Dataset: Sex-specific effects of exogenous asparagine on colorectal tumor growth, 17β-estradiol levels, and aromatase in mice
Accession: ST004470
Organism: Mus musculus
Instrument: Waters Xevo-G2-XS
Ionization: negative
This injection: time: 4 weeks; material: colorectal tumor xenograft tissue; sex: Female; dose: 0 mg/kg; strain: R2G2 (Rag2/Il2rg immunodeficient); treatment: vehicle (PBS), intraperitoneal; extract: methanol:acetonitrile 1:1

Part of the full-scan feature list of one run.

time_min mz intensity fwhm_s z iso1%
2.48 217.002 3.1e3 3 - -
2.48 537.316 2.6e3 3 1 47
2.48 866.569 2.1e3 2 1 57
2.48 876.621 1.8e3 4 - -
2.48 679.467 1.7e3 11 1 49
2.48 886.575 1.6e3 7 - -
2.48 898.566 1.5e3 8 - -
2.48 655.467 1.4e3 7 1 44
2.48 900.593 1.3e3 5 - -
2.48 735.483 1.2e3 3 - -
2.48 882.549 1.1e3 3 - -
2.48 852.567 1.1e3 4 - -
2.48 596.527 1.0e3 3 - -
2.48 709.513 1.0e3 2 - -
2.49 255.232 8.1e3 11 - -
2.49 535.302 4.5e3 3 1 26
2.49 848.597 4.1e3 3 1 58
2.49 758.598 3.8e3 8 1 37
2.49 808.613 3.8e3 5 1 43
2.49 823.584 2.4e3 5 1 80
2.49 860.638 2.1e3 4 - -
2.49 870.537 1.9e3 5 1 68
2.49 657.483 1.9e3 8 1 48
2.49 836.595 1.6e3 3 1 53
2.49 890.560 1.5e3 2 1 84
2.49 812.537 1.4e3 4 - -
2.49 857.616 1.3e3 2 - -
2.49 883.541 1.3e3 4 - -
2.49 910.600 1.3e3 2 1 63
2.49 897.555 1.2e3 6 - -
2.49 812.646 1.1e3 8 - -
2.49 722.968 1.1e3 8 - -
2.49 536.500 1.1e3 7 - -
2.49 584.522 1.1e3 9 - -
2.49 683.502 1.0e3 3 - -
2.49 934.568 4.0e3 8 - -
2.49 684.453 3.7e3 7 2 82
2.49 784.618 3.3e3 10 1 48
2.49 810.640 3.0e3 3 - -
2.49 699.976 2.6e3 8 - -
2.49 800.616 2.0e3 5 - -
2.49 685.961 2.0e3 7 - -
2.49 861.697 1.7e3 8 - -
2.49 873.702 1.6e3 4 - -
2.49 646.480 1.4e3 2 - -
2.49 736.989 1.4e3 4 - -
2.49 683.445 1.2e3 5 2 68
2.49 536.507 1.2e3 6 - -
2.49 215.073 1.0e3 9 - -
2.49 670.438 1.0e3 5 - -
2.50 810.633 3.1e3 5 - -
2.50 707.499 1.7e3 12 - -
2.50 875.711 1.1e3 2 - -
2.50 148.039 1.0e3 3 - -
2.50 113.059 1.0e3 11 - -
2.50 204.065 6.3e3 5 - -
2.50 695.462 3.0e3 6 1 51
2.50 859.686 2.4e3 9 - -
2.50 479.275 1.6e3 7 - -
2.50 786.630 1.1e3 8 - -
2.50 211.096 9.8e2 9 - -
2.51 948.592 9.8e3 3 1 51
2.51 450.206 5.5e3 3 1 30
2.51 94.979 2.7e3 8 - -
2.51 1050.669 2.2e3 5 1 62
2.51 265.147 1.6e3 9 - -
2.51 325.182 1.3e3 9 - -
2.51 974.610 9.3e3 3 1 43
2.51 1030.671 7.3e3 4 1 47
2.51 448.133 6.1e3 3 1 24
2.51 117.054 6.0e3 6 - -
2.51 932.559 5.2e3 4 1 61
2.51 755.369 5.1e3 3 - -
2.51 1048.645 3.3e3 3 1 52
2.51 369.058 2.6e3 4 - -
2.51 963.620 2.3e3 3 - -
2.51 137.985 2.2e3 7 - -
2.51 1046.630 1.5e3 4 - -
2.51 311.166 1.2e3 17 - -
2.52 942.576 9.9e3 4 1 89
2.52 169.990 9.4e3 3 - -
2.52 970.610 9.0e3 4 1 58
2.52 984.589 8.9e3 5 1 55
2.52 1028.658 8.5e3 4 1 54
2.52 157.048 7.6e3 5 - -
2.52 161.044 7.5e3 3 - -
2.52 966.579 6.8e3 4 - -
2.52 967.575 6.8e3 4 - -
2.52 994.609 6.5e3 4 1 60
2.52 333.091 6.3e3 3 1 15
2.52 916.559 5.5e3 4 1 92
2.52 311.047 4.7e3 3 - -
2.52 998.637 4.2e3 5 1 51
2.52 1014.630 4.0e3 4 1 53
2.52 1022.634 3.9e3 4 - -
2.52 992.598 3.8e3 5 1 55
2.52 847.019 3.5e3 4 2 111
2.52 1192.663 3.4e3 3 1 64
2.52 845.512 3.3e3 3 2 98
2.52 325.063 3.0e3 3 - -
